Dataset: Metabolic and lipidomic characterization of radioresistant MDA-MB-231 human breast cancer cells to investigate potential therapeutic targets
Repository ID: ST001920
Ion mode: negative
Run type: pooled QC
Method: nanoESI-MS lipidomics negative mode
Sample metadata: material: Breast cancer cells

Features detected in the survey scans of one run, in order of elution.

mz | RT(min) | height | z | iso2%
819.4 | 0.77 | 4.0e3 | 1 | -
773.6 | 0.77 | 3.7e3 | - | -
622.2 | 0.77 | 3.2e3 | - | -
865.5 | 0.77 | 2.8e3 | - | -
862.7 | 0.77 | 2.7e3 | - | -
750.3 | 0.77 | 2.7e3 | - | -
557.1 | 0.78 | 6.3e3 | - | -
606.5 | 0.78 | 4.3e3 | - | -
1040.7 | 0.78 | 4.2e3 | - | -
836.5 | 0.78 | 4.2e3 | - | -
581.4 | 0.78 | 3.9e3 | - | -
633.0 | 0.78 | 3.6e3 | - | -
1013.5 | 0.78 | 3.1e3 | - | -
616.1 | 0.78 | 6.7e3 | - | -
887.6 | 0.78 | 6.4e3 | 1 | -
1067.1 | 0.78 | 4.5e3 | - | -
783.5 | 0.78 | 4.1e3 | - | -
766.5 | 0.78 | 3.7e3 | - | -
1069.9 | 0.78 | 3.4e3 | 1 | -
1062.6 | 0.78 | 3.4e3 | - | -
774.4 | 0.78 | 3.4e3 | - | -
1064.8 | 0.78 | 3.1e3 | - | -
883.6 | 0.78 | 2.9e3 | - | -
601.0 | 0.78 | 2.9e3 | - | -
746.6 | 0.78 | 2.9e3 | - | -
886.6 | 0.78 | 6.5e3 | - | -
809.4 | 0.78 | 5.1e3 | - | -
592.5 | 0.78 | 4.6e3 | - | -
510.8 | 0.78 | 4.2e3 | - | -
569.2 | 0.78 | 4.2e3 | - | -
722.6 | 0.78 | 3.9e3 | - | -
911.6 | 0.78 | 3.1e3 | - | -
844.5 | 0.78 | 2.9e3 | - | -
582.2 | 0.78 | 4.6e3 | - | -
762.5 | 0.78 | 3.8e3 | - | -
1041.5 | 0.78 | 3.5e3 | - | -
804.4 | 0.78 | 3.3e3 | - | -
1116.6 | 0.78 | 3.0e3 | - | -
807.2 | 0.78 | 6.6e3 | - | -
537.7 | 0.78 | 6.6e3 | - | -
581.9 | 0.78 | 4.2e3 | - | -
833.6 | 0.78 | 4.1e3 | - | -
598.0 | 0.78 | 3.8e3 | - | -
639.7 | 0.78 | 3.4e3 | - | -
773.6 | 0.78 | 3.3e3 | - | -
811.2 | 0.78 | 3.0e3 | - | -
812.2 | 0.78 | 2.8e3 | - | -
863.6 | 0.79 | 6.0e3 | - | -
783.9 | 0.79 | 5.4e3 | - | -
607.4 | 0.79 | 5.1e3 | - | -
722.5 | 0.79 | 3.6e3 | - | -
550.4 | 0.79 | 3.5e3 | - | -
1039.9 | 0.79 | 3.4e3 | - | -
640.0 | 0.79 | 3.3e3 | - | -
889.6 | 0.79 | 2.8e3 | 1 | -
818.4 | 0.79 | 4.9e3 | - | -
861.6 | 0.79 | 4.4e3 | - | -
1067.6 | 0.79 | 4.0e3 | - | -
575.8 | 0.79 | 4.0e3 | - | -
630.7 | 0.79 | 3.7e3 | - | -
748.3 | 0.79 | 3.2e3 | - | -
641.9 | 0.79 | 2.9e3 | - | -
1091.1 | 0.79 | 2.8e3 | 1 | -
761.6 | 0.79 | 6.4e3 | - | -
784.7 | 0.79 | 5.8e3 | - | -
836.4 | 0.79 | 4.0e3 | - | -
1063.1 | 0.79 | 2.8e3 | - | -
764.6 | 0.79 | 2.7e3 | - | -
589.1 | 0.79 | 4.6e3 | - | -
556.6 | 0.79 | 4.3e3 | - | -
624.1 | 0.79 | 3.6e3 | - | -
552.5 | 0.79 | 3.6e3 | - | -
578.1 | 0.79 | 6.6e3 | - | -
617.0 | 0.79 | 4.0e3 | - | -
1088.6 | 0.79 | 2.9e3 | - | -
1039.3 | 0.80 | 3.1e3 | - | -
819.1 | 0.80 | 2.9e3 | - | -
1036.3 | 0.80 | 2.9e3 | - | -
624.5 | 0.80 | 2.8e3 | - | -
835.6 | 0.80 | 5.0e3 | - | -
718.7 | 0.80 | 4.9e3 | - | -
550.1 | 0.80 | 4.7e3 | - | -
618.9 | 0.80 | 2.8e3 | - | -
807.2 | 0.80 | 7.1e3 | - | -
568.2 | 0.80 | 6.6e3 | - | -
593.6 | 0.80 | 6.1e3 | - | -
1066.4 | 0.80 | 4.2e3 | - | -
632.0 | 0.80 | 3.5e3 | - | -
816.4 | 0.80 | 3.1e3 | - | -
744.6 | 0.80 | 3.0e3 | - | -
790.3 | 0.80 | 5.2e3 | 1 | -
508.7 | 0.80 | 4.3e3 | - | -
806.0 | 0.80 | 3.6e3 | - | -
837.5 | 0.80 | 3.5e3 | 1 | -
533.0 | 0.80 | 3.3e3 | - | -
1042.8 | 0.80 | 3.0e3 | - | -
720.6 | 0.80 | 2.9e3 | - | -
1012.5 | 0.80 | 2.8e3 | - | -
565.7 | 0.81 | 6.1e3 | - | -
511.1 | 0.81 | 5.4e3 | - | -
576.1 | 0.81 | 4.4e3 | - | -
540.1 | 0.81 | 3.6e3 | 1 | -
626.1 | 0.81 | 3.0e3 | - | -
1086.9 | 0.81 | 3.0e3 | - | -
588.4 | 0.81 | 2.9e3 | - | -
1042.2 | 0.81 | 2.7e3 | - | -
818.4 | 0.81 | 5.5e3 | - | -
886.8 | 0.81 | 4.7e3 | - | -
577.2 | 0.81 | 4.1e3 | - | -
633.0 | 0.81 | 3.9e3 | - | -
804.5 | 0.81 | 2.8e3 | - | -
592.4 | 0.81 | 4.7e3 | - | -
581.9 | 0.81 | 4.5e3 | - | -
580.1 | 0.81 | 4.1e3 | - | -
776.6 | 0.81 | 3.3e3 | - | -
608.1 | 0.81 | 7.1e3 | - | -
538.1 | 0.81 | 5.9e3 | - | -
792.4 | 0.81 | 3.8e3 | 1 | -
1067.9 | 0.81 | 3.6e3 | 1 | -
581.0 | 0.81 | 3.6e3 | - | -
1062.5 | 0.81 | 3.2e3 | 1 | -
614.1 | 0.81 | 6.1e3 | - | -
612.6 | 0.81 | 6.1e3 | - | -
718.5 | 0.81 | 5.9e3 | - | -
606.2 | 0.81 | 4.2e3 | - | -
819.6 | 0.81 | 4.1e3 | - | -
617.0 | 0.81 | 3.7e3 | - | -
618.3 | 0.81 | 3.7e3 | - | -
590.7 | 0.81 | 3.7e3 | - | -
540.0 | 0.81 | 3.6e3 | - | -
1043.4 | 0.81 | 2.9e3 | - | -
606.1 | 0.81 | 2.9e3 | - | -
552.3 | 0.81 | 2.9e3 | - | -
859.7 | 0.81 | 2.8e3 | - | -
747.6 | 0.82 | 6.9e3 | 1 | -
607.0 | 0.82 | 5.2e3 | - | -
615.7 | 0.82 | 4.5e3 | - | -
534.1 | 0.82 | 4.2e3 | - | -
640.0 | 0.82 | 3.3e3 | - | -
721.6 | 0.82 | 3.2e3 | - | -
613.0 | 0.82 | 5.4e3 | - | -
580.3 | 0.82 | 5.4e3 | - | -
864.6 | 0.82 | 3.9e3 | - | -
774.5 | 0.82 | 3.6e3 | - | -
634.1 | 0.82 | 3.3e3 | - | -
509.0 | 0.82 | 6.5e3 | - | -
539.0 | 0.82 | 6.3e3 | - | -
510.4 | 0.82 | 3.6e3 | - | -
832.2 | 0.82 | 3.6e3 | - | -
820.5 | 0.82 | 2.8e3 | - | -
610.8 | 0.82 | 6.5e3 | - | -
590.3 | 0.82 | 6.2e3 | 1 | -
567.1 | 0.82 | 5.9e3 | - | -
593.1 | 0.82 | 3.9e3 | - | -
569.2 | 0.82 | 3.7e3 | - | -
621.2 | 0.82 | 2.7e3 | - | -
612.1 | 0.82 | 6.9e3 | - | -
863.5 | 0.82 | 5.5e3 | - | -
576.3 | 0.82 | 4.0e3 | - | -
578.1 | 0.83 | 6.9e3 | - | -
835.6 | 0.83 | 5.8e3 | 1 | -
806.3 | 0.83 | 4.5e3 | - | -
783.5 | 0.83 | 3.8e3 | - | -
1041.0 | 0.83 | 3.7e3 | 1 | -
549.3 | 0.83 | 3.3e3 | - | -
549.1 | 0.83 | 3.2e3 | - | -
812.5 | 0.83 | 2.9e3 | - | -
887.4 | 0.83 | 6.6e3 | 1 | -
615.2 | 0.83 | 3.5e3 | - | -
1012.8 | 0.83 | 3.3e3 | - | -
838.4 | 0.83 | 3.0e3 | - | -
596.4 | 0.83 | 6.9e3 | - | -
761.7 | 0.83 | 5.5e3 | - | -
588.8 | 0.83 | 4.4e3 | - | -
864.6 | 0.83 | 3.1e3 | - | -
784.9 | 0.83 | 5.6e3 | - | -
790.4 | 0.83 | 5.4e3 | 1 | -
509.4 | 0.83 | 5.2e3 | - | -
510.0 | 0.83 | 3.5e3 | - | -
1062.4 | 0.83 | 3.4e3 | - | -
1060.3 | 0.83 | 3.0e3 | - | -
611.1 | 0.84 | 7.2e3 | - | -
761.2 | 0.84 | 6.7e3 | - | -
835.6 | 0.84 | 5.4e3 | - | -
773.5 | 0.84 | 3.2e3 | - | -
886.6 | 0.84 | 6.6e3 | - | -
807.1 | 0.84 | 5.4e3 | - | -
534.4 | 0.84 | 4.4e3 | - | -
832.5 | 0.84 | 3.7e3 | - | -
774.6 | 0.84 | 3.6e3 | - | -
597.5 | 0.84 | 3.5e3 | - | -
581.4 | 0.84 | 3.3e3 | - | -
1013.5 | 0.84 | 3.0e3 | - | -
721.8 | 0.84 | 2.8e3 | - | -
583.3 | 0.84 | 7.2e3 | - | -
560.1 | 0.84 | 5.8e3 | - | -
550.1 | 0.84 | 4.8e3 | - | -
810.7 | 0.84 | 3.5e3 | - | -
550.9 | 0.84 | 2.9e3 | - | -
539.1 | 0.84 | 6.0e3 | - | -
556.9 | 0.84 | 5.9e3 | - | -
809.2 | 0.84 | 5.8e3 | - | -
558.2 | 0.84 | 3.6e3 | - | -
1039.8 | 0.84 | 3.4e3 | - | -
749.6 | 0.84 | 3.0e3 | - | -
888.8 | 0.84 | 2.8e3 | - | -
759.2 | 0.84 | 4.7e3 | - | -
749.6 | 0.84 | 3.8e3 | - | -
618.2 | 0.84 | 3.3e3 | - | -
635.0 | 0.84 | 3.1e3 | - | -
1038.5 | 0.84 | 3.1e3 | - | -
836.8 | 0.84 | 2.8e3 | - | -
534.5 | 0.85 | 5.8e3 | - | -
511.3 | 0.85 | 5.7e3 | - | -
552.2 | 0.85 | 4.4e3 | - | -
1088.6 | 0.85 | 4.3e3 | - | -
831.3 | 0.85 | 3.3e3 | - | -
819.7 | 0.85 | 3.0e3 | - | -
837.7 | 0.85 | 2.9e3 | - | -
809.9 | 0.85 | 4.7e3 | 1 | -
750.6 | 0.85 | 4.1e3 | - | -
809.9 | 0.85 | 3.8e3 | 1 | -
762.4 | 0.85 | 3.7e3 | - | -
757.2 | 0.85 | 3.3e3 | - | -
558.4 | 0.85 | 6.0e3 | - | -
580.2 | 0.85 | 4.9e3 | - | -
784.8 | 0.85 | 4.1e3 | - | -
631.1 | 0.85 | 3.8e3 | - | -
634.4 | 0.85 | 3.3e3 | - | -
626.3 | 0.85 | 3.2e3 | - | -
811.1 | 0.85 | 2.8e3 | - | -
547.9 | 0.85 | 2.8e3 | - | -
567.4 | 0.85 | 4.7e3 | - | -
719.6 | 0.85 | 3.8e3 | - | -
746.6 | 0.85 | 3.8e3 | - | -
1086.6 | 0.85 | 3.2e3 | - | -
612.3 | 0.85 | 4.9e3 | - | -
861.6 | 0.85 | 4.1e3 | - | -
617.0 | 0.85 | 3.7e3 | - | -
579.1 | 0.85 | 3.7e3 | - | -
589.3 | 0.85 | 3.6e3 | - | -
510.1 | 0.85 | 3.5e3 | - | -
1040.7 | 0.86 | 4.8e3 | - | -
606.4 | 0.86 | 4.8e3 | - | -
579.1 | 0.86 | 4.6e3 | - | -
864.5 | 0.86 | 3.3e3 | - | -
1084.5 | 0.86 | 3.2e3 | - | -
569.2 | 0.86 | 3.2e3 | - | -
512.1 | 0.86 | 2.8e3 | - | -
608.2 | 0.86 | 7.1e3 | - | -
587.6 | 0.86 | 6.4e3 | - | -
590.2 | 0.86 | 5.6e3 | - | -
576.0 | 0.86 | 5.4e3 | - | -
560.1 | 0.86 | 5.1e3 | - | -
805.5 | 0.86 | 4.5e3 | - | -
1041.1 | 0.86 | 4.1e3 | - | -
556.5 | 0.86 | 3.8e3 | - | -
1038.9 | 0.86 | 3.5e3 | - | -
623.5 | 0.86 | 2.9e3 | - | -
888.7 | 0.86 | 2.9e3 | - | -
611.6 | 0.87 | 4.7e3 | - | -
1064.4 | 0.87 | 3.9e3 | - | -
598.1 | 0.87 | 3.7e3 | - | -
886.3 | 0.87 | 3.1e3 | - | -
789.5 | 0.87 | 6.8e3 | 1 | -
558.6 | 0.87 | 6.4e3 | - | -
595.2 | 0.87 | 6.3e3 | - | -
551.4 | 0.87 | 3.2e3 | - | -
789.0 | 0.87 | 7.3e3 | - | -
593.7 | 0.87 | 6.5e3 | - | -
592.1 | 0.87 | 5.3e3 | - | -
549.1 | 0.87 | 3.3e3 | - | -
1014.6 | 0.87 | 3.1e3 | - | -
889.6 | 0.87 | 3.0e3 | - | -
637.2 | 0.87 | 2.9e3 | - | -
582.4 | 0.87 | 7.1e3 | - | -
511.1 | 0.87 | 5.2e3 | - | -
810.3 | 0.87 | 4.7e3 | - | -
559.6 | 0.87 | 3.9e3 | - | -
889.6 | 0.87 | 2.8e3 | - | -
718.6 | 0.87 | 5.4e3 | - | -
1067.5 | 0.87 | 4.4e3 | - | -
595.9 | 0.87 | 4.3e3 | - | -
862.6 | 0.87 | 3.6e3 | - | -
630.5 | 0.87 | 3.2e3 | - | -
635.0 | 0.87 | 3.0e3 | - | -
883.6 | 0.87 | 2.9e3 | - | -
818.7 | 0.88 | 5.0e3 | - | -
758.0 | 0.88 | 4.8e3 | - | -
1078.6 | 0.88 | 3.1e3 | - | -
512.3 | 0.88 | 3.0e3 | - | -
1069.8 | 0.88 | 2.8e3 | - | -
551.1 | 0.88 | 4.1e3 | - | -
552.1 | 0.88 | 4.0e3 | - | -
834.7 | 0.88 | 3.6e3 | - | -
820.4 | 0.88 | 3.4e3 | - | -
634.2 | 0.88 | 3.3e3 | - | -
577.1 | 0.88 | 3.2e3 | - | -
804.5 | 0.88 | 3.0e3 | - | -
845.5 | 0.88 | 3.0e3 | 1 | -
1087.5 | 0.88 | 2.9e3 | - | -
718.6 | 0.88 | 5.6e3 | 1 | -
591.6 | 0.88 | 4.5e3 | - | -
534.1 | 0.88 | 4.3e3 | - | -
1041.7 | 0.88 | 3.4e3 | - | -
812.5 | 0.88 | 3.1e3 | - | -
631.2 | 0.88 | 3.1e3 | - | -
1010.7 | 0.88 | 2.8e3 | - | -
539.0 | 0.88 | 7.1e3 | 1 | -
774.4 | 0.88 | 3.5e3 | - | -
883.5 | 0.88 | 3.2e3 | - | -
606.4 | 0.88 | 5.0e3 | - | -
630.1 | 0.88 | 4.0e3 | - | -
1014.5 | 0.88 | 3.4e3 | 1 | -
624.1 | 0.88 | 3.1e3 | - | -
1061.6 | 0.88 | 3.0e3 | - | -
791.4 | 0.88 | 2.9e3 | - | -
818.5 | 0.89 | 6.3e3 | - | -
597.2 | 0.89 | 4.4e3 | - | -
863.9 | 0.89 | 4.3e3 | - | -
599.8 | 0.89 | 4.1e3 | - | -
615.3 | 0.89 | 3.9e3 | - | -
622.1 | 0.89 | 3.2e3 | - | -
538.1 | 0.89 | 5.8e3 | - | -
607.5 | 0.89 | 4.6e3 | - | -
576.0 | 0.89 | 4.5e3 | - | -
577.6 | 0.89 | 3.4e3 | - | -
633.1 | 0.89 | 3.1e3 | - | -
836.1 | 0.89 | 2.9e3 | - | -
607.1 | 0.89 | 7.2e3 | - | -
750.6 | 0.89 | 4.1e3 | - | -
816.4 | 0.89 | 3.1e3 | - | -
833.0 | 0.89 | 3.0e3 | - | -
1086.3 | 0.89 | 2.8e3 | - | -
748.6 | 0.89 | 5.7e3 | - | -
808.9 | 0.89 | 5.6e3 | 1 | -
593.3 | 0.89 | 4.4e3 | - | -
716.5 | 0.89 | 3.6e3 | - | -
1062.8 | 0.89 | 3.2e3 | - | -
766.5 | 0.89 | 3.2e3 | - | -
816.3 | 0.89 | 3.0e3 | - | -
1042.5 | 0.89 | 2.9e3 | - | -
582.8 | 0.90 | 6.9e3 | - | -
835.8 | 0.90 | 4.7e3 | - | -
598.4 | 0.90 | 3.5e3 | - | -
746.5 | 0.90 | 3.4e3 | - | -
776.6 | 0.90 | 3.4e3 | - | -
551.8 | 0.90 | 2.8e3 | - | -
1058.8 | 0.90 | 2.8e3 | - | -
606.6 | 0.90 | 4.8e3 | - | -
642.1 | 0.90 | 3.5e3 | - | -
747.6 | 0.90 | 7.0e3 | - | -
509.0 | 0.90 | 5.4e3 | - | -
578.3 | 0.90 | 5.0e3 | - | -
1040.8 | 0.90 | 4.2e3 | 1 | -
804.6 | 0.90 | 3.1e3 | - | -
1044.1 | 0.90 | 2.9e3 | - | -
762.7 | 0.90 | 2.8e3 | - | -
597.3 | 0.90 | 4.8e3 | - | -
805.6 | 0.90 | 4.2e3 | - | -
1088.9 | 0.90 | 3.3e3 | - | -
581.4 | 0.90 | 3.2e3 | - | -
1095.3 | 0.90 | 2.8e3 | 1 | -
835.6 | 0.90 | 6.2e3 | - | -
558.2 | 0.90 | 6.0e3 | - | -
758.2 | 0.90 | 5.1e3 | - | -
567.5 | 0.90 | 4.9e3 | - | -
588.8 | 0.90 | 4.8e3 | - | -
590.0 | 0.90 | 4.6e3 | - | -
591.0 | 0.90 | 3.9e3 | - | -
1056.8 | 0.90 | 2.8e3 | - | -
568.1 | 0.91 | 7.0e3 | - | -
616.2 | 0.91 | 6.7e3 | - | -
1067.3 | 0.91 | 4.1e3 | 1 | -
533.1 | 0.91 | 3.7e3 | - | -
640.4 | 0.91 | 3.1e3 | - | -
1038.0 | 0.91 | 3.1e3 | - | -
626.2 | 0.91 | 2.8e3 | - | -
612.3 | 0.91 | 6.5e3 | - | -
596.6 | 0.91 | 5.5e3 | - | -
567.0 | 0.91 | 5.5e3 | - | -
748.6 | 0.91 | 5.4e3 | - | -
560.0 | 0.91 | 4.8e3 | - | -
589.0 | 0.91 | 4.8e3 | - | -
864.6 | 0.91 | 3.7e3 | - | -
608.0 | 0.91 | 7.1e3 | - | -
596.2 | 0.91 | 6.9e3 | - | -
557.0 | 0.91 | 5.8e3 | - | -
609.6 | 0.91 | 4.2e3 | - | -
889.7 | 0.91 | 3.1e3 | - | -
1041.5 | 0.91 | 3.0e3 | - | -
837.3 | 0.91 | 3.0e3 | - | -
808.0 | 0.91 | 7.1e3 | - | -
558.1 | 0.91 | 4.2e3 | - | -
831.5 | 0.91 | 4.0e3 | - | -
577.0 | 0.91 | 3.6e3 | - | -
639.5 | 0.91 | 3.0e3 | - | -
811.3 | 0.91 | 2.8e3 | - | -
577.7 | 0.91 | 4.9e3 | - | -
551.3 | 0.91 | 4.8e3 | - | -
